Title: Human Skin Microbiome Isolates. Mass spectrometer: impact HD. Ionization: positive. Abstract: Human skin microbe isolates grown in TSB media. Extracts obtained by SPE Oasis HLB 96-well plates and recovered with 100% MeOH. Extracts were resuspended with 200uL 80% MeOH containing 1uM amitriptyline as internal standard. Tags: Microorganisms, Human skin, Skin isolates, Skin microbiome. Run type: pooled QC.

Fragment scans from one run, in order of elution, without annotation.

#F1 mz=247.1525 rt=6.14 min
mass:
98.0320 103.0280 107.0344 120.0563 124.0638 148.0655 153.0458 154.0529 165.0975
I:
5 4 5 11 100 23 7 8 10

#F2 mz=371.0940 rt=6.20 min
mass:
73.0188 91.0319 149.0247 167.0356 169.0166 225.0267 250.9577 266.9860 267.9853 268.9649 269.9616 281.0370 282.0443 283.0208 284.9992 286.0012 286.9976 299.0504 300.0550 301.0475 303.0098 355.0639 368.4155 369.1795 369.4249
I:
21 14 8 9 15 5 6 46 13 39 6 15 9 14 100 21 16 45 14 7 12 9 14 7 9

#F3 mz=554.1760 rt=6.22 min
mass:
73.0181 167.0352 183.1291 207.0160 208.0143 223.0467 224.0500 225.0273 226.0289 227.0269 266.9851 268.9616 281.0395 282.0401 283.0318 284.9965 285.9959 286.9939 299.0497 300.0486 301.0497 301.2050 303.0103 344.9654 355.0627 356.0630 357.0608 359.0175 371.0891 550.6266 551.3561 551.6302 552.5646 552.6279
I:
8 7 5 9 4 82 22 56 10 7 17 5 14 5 4 39 14 10 100 20 16 5 5 4 70 32 22 11 14 11 6 29 4 9

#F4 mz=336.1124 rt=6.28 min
mass:
308.0823 336.1109
I:
5 100

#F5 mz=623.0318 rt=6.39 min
mass:
125.9689 269.9244 274.9191 289.9325 290.9164 291.9287 311.9369 329.9503 331.9439 333.9407 351.9519 353.9475 373.9568 393.9637 395.9623 413.9702 415.9671 455.9828 457.9801 475.9909 477.9859 540.0043 541.0074 558.0146 623.0320
I:
4 5 4 8 5 4 4 5 15 5 9 5 6 23 4 16 14 18 7 23 39 100 9 32 99

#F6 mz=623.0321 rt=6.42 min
mass:
125.9692 269.9233 287.9362 289.9316 290.9165 291.9270 329.9483 331.9438 333.9393 349.9565 351.9506 352.9377 353.9486 373.9564 393.9635 395.9598 413.9718 415.9660 455.9823 457.9792 475.9888 477.9856 478.9784 540.0046 541.0052 558.0148 623.0315
I:
4 4 5 8 5 5 4 12 4 4 10 3 5 4 23 4 15 15 20 6 23 37 4 100 10 32 89

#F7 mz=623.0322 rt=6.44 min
mass:
125.9691 269.9244 287.9368 289.9321 290.9166 291.9268 311.9370 329.9503 331.9446 333.9404 349.9558 351.9512 353.9481 373.9561 391.9696 393.9637 395.9623 413.9704 415.9669 455.9829 457.9785 475.9901 477.9856 478.9859 540.0040 541.0046 558.0132 559.0170 623.0306
I:
4 6 6 8 5 5 5 5 12 5 4 9 5 4 4 24 4 15 15 21 5 22 37 4 100 9 33 4 91

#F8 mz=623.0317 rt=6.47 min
mass:
269.9259 274.9200 287.9363 289.9322 290.9166 291.9267 311.9359 329.9492 331.9446 333.9411 351.9527 352.9355 353.9460 371.9601 373.9563 391.9705 393.9640 411.9757 413.9709 415.9665 455.9827 457.9799 475.9892 477.9858 478.9793 540.0038 541.0057 558.0153 623.0316
I:
6 3 5 9 4 4 4 4 14 4 12 3 5 4 4 4 26 4 16 15 17 7 26 37 3 100 9 32 87

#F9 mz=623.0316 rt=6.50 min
mass:
125.9685 247.9184 269.9245 287.9364 289.9317 290.9165 291.9279 311.9375 329.9491 331.9444 333.9383 351.9521 352.9394 353.9473 373.9577 393.9638 395.9617 413.9710 415.9678 455.9832 457.9807 475.9892 477.9851 478.9838 540.0044 541.0078 558.0157 623.0317
I:
4 4 4 5 8 5 4 4 4 14 4 10 4 5 5 24 4 17 13 22 7 23 37 4 100 12 34 92

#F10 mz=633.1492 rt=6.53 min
mass:
184.8706 193.0675 223.0516 286.9927 301.0478 355.0631 356.0677 357.0562 631.4708 633.1490
I:
2 2 2 2 3 2 3 4 3 100

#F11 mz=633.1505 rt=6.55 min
mass:
149.0222 167.0375 184.8690 223.0473 224.0509 225.0258 227.0258 283.2539 284.9957 285.9931 286.9986 299.0550 300.0492 301.0485 302.0500 355.0608 356.0597 357.0560 358.0622 361.0222 371.1024 389.2299 430.0854 431.0820 633.1500
I:
2 1 1 3 1 3 2 1 2 2 3 3 1 3 1 3 3 4 2 2 1 1 1 1 100

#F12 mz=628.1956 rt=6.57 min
mass:
73.0197 91.0295 149.0246 167.0360 207.0176 221.0715 223.0480 224.0503 225.0272 255.2189 266.9902 281.0385 282.0362 283.2481 284.9978 285.9953 287.0002 299.0500 300.0484 301.0499 303.0102 341.0113 342.0099 355.0624 356.0618 357.0576 359.0187 360.0202 371.0925 373.0756 429.0798 625.0413
I:
5 3 3 7 4 3 41 11 25 4 13 10 5 4 30 10 5 47 10 7 5 6 3 100 39 17 19 9 11 6 4 9

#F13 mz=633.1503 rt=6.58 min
mass:
73.0176 223.0468 224.0468 225.0410 226.0291 227.0240 266.9895 268.9833 281.0374 283.0381 284.9973 286.9975 299.0518 300.0493 301.0490 343.0083 355.0635 356.0603 357.0614 358.0587 359.0198 360.0235 361.0161 373.0952 374.0901 431.0840 613.4831 631.4927 633.1489
I:
1 2 2 2 1 2 1 1 1 1 2 2 2 2 3 1 4 2 6 2 1 1 2 2 1 1 1 1 100

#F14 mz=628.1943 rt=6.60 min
mass:
91.0293 149.0266 207.0131 223.0480 224.0507 225.0284 226.0248 227.0202 228.0078 266.9911 267.9869 268.9667 281.0389 283.2529 284.9983 285.9999 286.9926 299.0501 300.0493 301.0546 303.0110 309.1176 341.0137 355.0615 356.0613 357.0604 358.0607 359.0200 360.0223 361.0263 371.0946 372.0949 429.0792 625.0344 625.3161 626.2949
I:
6 9 5 45 12 51 8 7 6 7 6 7 14 6 36 21 5 56 14 13 6 4 6 100 43 17 9 25 5 6 17 6 7 26 5 4

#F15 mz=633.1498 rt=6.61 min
mass:
149.0227 193.0627 197.0574 225.0289 284.9993 286.0010 286.9970 300.0539 301.0506 329.2300 355.0584 357.0598 630.4738 631.4407 633.1511
I:
5 4 4 7 8 5 6 6 8 12 6 9 3 6 100

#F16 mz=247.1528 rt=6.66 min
mass:
83.0322 107.0350 120.0568 124.0632 148.0657 165.0943
I:
5 6 12 100 26 13

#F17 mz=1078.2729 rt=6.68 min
mass:
223.0466 299.0504 300.0497 355.0616 356.0591 357.0663 358.0610 359.0179 361.0280 371.0945 372.0916 430.0792 432.0807 445.1224 1078.2700
I:
4 6 4 11 3 6 4 5 8 12 5 4 3 4 100

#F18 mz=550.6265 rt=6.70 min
mass:
184.8709 229.1365 298.2580 298.3400 550.6262
I:
3 3 2 4 100

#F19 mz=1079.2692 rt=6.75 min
mass:
299.0497 355.0586 356.0665 357.0610 359.0197 360.0174 372.0949 685.4363 1077.2697 1079.2678
I:
7 11 4 8 3 3 4 4 100 89

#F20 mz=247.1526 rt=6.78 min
mass:
83.0325 107.0352 120.0578 124.0636 148.0659 154.0568 165.0938
I:
3 13 6 100 29 5 6

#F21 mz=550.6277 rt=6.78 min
mass:
123.0938 163.0519 184.8688 237.0968 298.3372 299.3411 467.8734 547.4459 550.6266
I:
3 2 4 2 5 2 3 3 100

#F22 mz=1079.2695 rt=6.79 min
mass:
355.0591 356.0643 357.0617 360.0205 361.0140 372.0979 1077.2711 1079.2711
I:
4 4 7 4 3 4 100 81

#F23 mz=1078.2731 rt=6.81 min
mass:
223.0469 285.0028 299.0508 300.0529 355.0599 356.0568 357.0605 360.0204 361.0152 371.0954 372.0916 373.0946 374.0895 415.0334 419.2053 429.0796 430.0850 431.0912 1078.2710
I:
4 6 10 3 24 7 16 7 4 3 6 6 5 3 4 6 7 5 100

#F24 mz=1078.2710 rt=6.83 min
mass:
149.0209 297.0724 299.0461 300.0526 301.0531 355.0615 356.0603 357.0573 358.0621 359.0271 360.0238 361.0149 371.0961 373.0923 374.0927 429.0837 430.0758 431.0772 1078.2706
I:
3 3 6 3 3 18 11 13 5 5 3 5 9 4 4 4 3 6 100

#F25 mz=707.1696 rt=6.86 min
mass:
184.0529 184.8681 299.0504 300.0490 356.0613 361.0129 495.2621 496.2589 537.4848 551.3335 607.3987 705.3669 705.4885 707.1699
I:
2 3 5 3 3 4 3 2 11 4 3 3 4 100

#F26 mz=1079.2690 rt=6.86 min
mass:
299.0505 355.0590 356.0614 357.0570 372.0952 373.0892 1077.2747 1079.2692
I:
4 6 5 5 5 5 100 79

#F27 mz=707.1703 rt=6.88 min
mass:
97.0760 132.9660 167.0368 223.0512 224.0432 284.9922 285.9973 286.9958 299.0497 300.0542 302.0513 355.0573 356.0664 357.0683 359.0166 361.0172 364.9596 372.0984 431.0863 495.2620 537.4869 538.4854 551.3406 552.3319 607.3936 663.4556 705.4053 707.1700
I:
1 1 1 1 1 2 2 1 2 1 1 1 2 1 3 2 1 1 2 2 4 1 2 1 2 2 3 100

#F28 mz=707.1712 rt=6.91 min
mass:
123.0191 149.0235 158.9445 209.0613 223.0518 224.0451 225.0274 281.0374 283.0338 285.9972 286.9976 299.0498 300.0536 301.0457 341.0104 355.0609 356.0608 357.0594 358.0647 359.0177 360.0179 361.0158 430.0816 495.2624 537.4847 551.3188 607.3886 704.6233 705.3799 705.4686 707.1691
I:
1 1 1 1 1 1 2 1 1 1 1 2 1 2 1 3 1 4 1 1 1 2 1 1 1 1 1 1 3 1 100

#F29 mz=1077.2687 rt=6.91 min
mass:
149.0222 167.0377 223.0471 226.0297 268.9672 281.0396 284.9982 285.9954 299.0481 300.0457 301.0486 302.0461 355.0608 356.0627 357.0591 358.0619 359.0218 360.0222 361.0148 362.0176 371.0952 372.0943 373.0905 374.0978 417.0313 429.0836 430.0854 431.0864 432.0810 445.1151 446.1125 448.1103 504.1017 707.1643 1077.2666
I:
6 5 7 3 5 3 12 3 11 5 5 3 40 34 21 5 16 6 6 4 17 13 6 3 3 6 9 8 5 6 5 3 3 4 100

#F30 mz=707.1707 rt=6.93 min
mass:
73.0175 82.0478 223.0462 224.0470 225.0458 283.0343 284.9969 285.9973 286.9947 299.0564 300.0510 301.0484 355.0613 356.0602 357.0616 359.0139 359.0515 360.0180 361.0156 371.1005 373.0940 429.0836 431.0826 495.2674 537.4852 551.3336 607.3913 663.4505 704.4760 705.3930 705.5198 707.1709
I:
1 1 1 1 1 1 1 1 1 2 3 2 3 1 5 2 1 1 2 1 1 1 1 2 1 1 2 1 1 1 1 100

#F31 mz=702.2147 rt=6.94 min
mass:
149.0231 158.9401 167.0360 200.9370 223.0462 223.0850 224.0559 225.0300 281.0447 284.8044 284.9964 286.0004 299.0498 300.0480 301.0497 329.1443 355.0600 356.0621 357.0582 359.0215 360.0231 361.0171 371.0897 373.0721 429.0833 519.2588 699.5228 699.6279 700.5439
I:
18 19 24 12 61 16 24 12 24 17 30 15 71 21 19 21 100 34 27 63 34 17 28 13 19 16 15 13 12

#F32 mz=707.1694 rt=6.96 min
mass:
158.9454 200.9330 223.0788 356.0644 357.0559 443.3073 495.2680 537.4897 551.3290 607.3854 608.4095 704.5947 705.3799 705.4991 707.1700
I:
6 5 7 9 5 5 10 7 11 18 6 6 15 8 100

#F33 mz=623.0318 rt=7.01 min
mass:
125.9685 269.9238 274.9186 287.9348 289.9311 290.9148 291.9279 329.9496 331.9442 333.9405 351.9515 352.9360 353.9489 371.9602 373.9593 391.9713 393.9644 395.9580 411.9756 413.9714 415.9651 455.9836 457.9764 475.9894 477.9852 478.9843 540.0031 541.0081 558.0153 559.0167 623.0318
I:
5 5 3 4 7 4 5 4 13 5 8 4 5 3 5 3 26 6 4 16 15 21 6 23 42 4 100 10 33 4 83

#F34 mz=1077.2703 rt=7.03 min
mass:
147.0424 149.0251 167.0378 223.0512 225.0353 226.0240 239.0797 240.0824 241.0744 281.0386 284.9950 285.9997 297.0749 299.0537 300.0556 301.0522 341.0077 355.0622 356.0624 357.0589 358.0621 359.0201 360.0201 361.0212 371.0941 372.0941 373.0883 374.0873 429.0796 430.0836 431.0841 445.1124 446.1149 504.0992 505.0993 1077.2700
I:
4 9 5 4 4 4 5 4 3 7 5 6 4 28 9 11 4 69 33 27 7 20 11 10 28 14 15 8 15 6 10 9 9 4 3 100

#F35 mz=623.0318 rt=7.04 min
mass:
125.9684 204.9595 269.9248 287.9367 289.9315 290.9142 291.9273 329.9477 331.9446 333.9386 351.9516 352.9364 353.9476 373.9576 391.9672 393.9630 395.9592 411.9742 413.9708 415.9664 455.9826 457.9800 475.9891 477.9846 478.9795 540.0041 541.0062 558.0148 559.0165 623.0319
I:
3 4 6 8 8 4 4 5 12 5 10 3 4 5 4 24 4 3 16 13 18 6 26 39 5 100 11 33 3 82

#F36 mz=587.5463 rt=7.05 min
mass:
184.8723 284.8015 515.4229 519.2585 520.2618 558.0182 585.3856 585.4357 587.5471
I:
3 2 2 6 2 7 2 8 100

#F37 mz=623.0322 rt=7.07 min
mass:
125.9684 269.9229 287.9373 289.9316 290.9172 291.9260 309.9425 329.9480 331.9453 333.9382 351.9512 352.9347 373.9561 393.9632 413.9708 415.9656 455.9832 457.9796 475.9903 477.9846 478.9839 540.0039 541.0060 558.0150 623.0312
I:
5 4 5 8 5 5 4 4 12 5 12 3 4 25 17 13 22 7 25 39 3 100 9 32 87

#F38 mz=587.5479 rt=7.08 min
mass:
184.8702 475.9951 519.2618 520.2683 529.4144 558.0109 585.4330 585.5275 587.5483
I:
4 2 6 2 2 3 6 2 100

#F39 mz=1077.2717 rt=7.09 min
mass:
149.0251 150.0219 167.0355 221.0670 223.0471 225.0407 239.0844 281.0353 284.9970 297.0713 299.0502 300.0528 301.0481 342.0049 355.0617 356.0629 357.0596 358.0608 359.0219 360.0200 361.0187 362.0223 371.0915 372.0938 373.0895 374.0916 415.0324 417.0302 429.0841 430.0857 431.0801 432.0794 445.1139 446.1090 447.1087 1077.2698
I:
4 3 4 4 8 4 5 5 9 4 24 10 7 3 63 29 34 5 25 10 7 3 23 12 11 6 4 3 16 18 12 4 8 4 3 100

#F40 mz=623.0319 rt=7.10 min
mass:
125.9684 269.9239 287.9378 289.9322 290.9157 291.9273 309.9405 311.9364 329.9476 331.9449 333.9395 349.9544 351.9513 352.9328 353.9478 373.9561 391.9692 393.9633 395.9611 411.9757 413.9707 415.9673 455.9823 457.9784 475.9887 477.9857 540.0040 541.0049 558.0142 559.0201 623.0315
I:
5 6 4 8 5 5 4 4 5 17 4 4 10 4 6 5 4 29 5 4 18 15 22 6 26 39 100 8 36 3 87
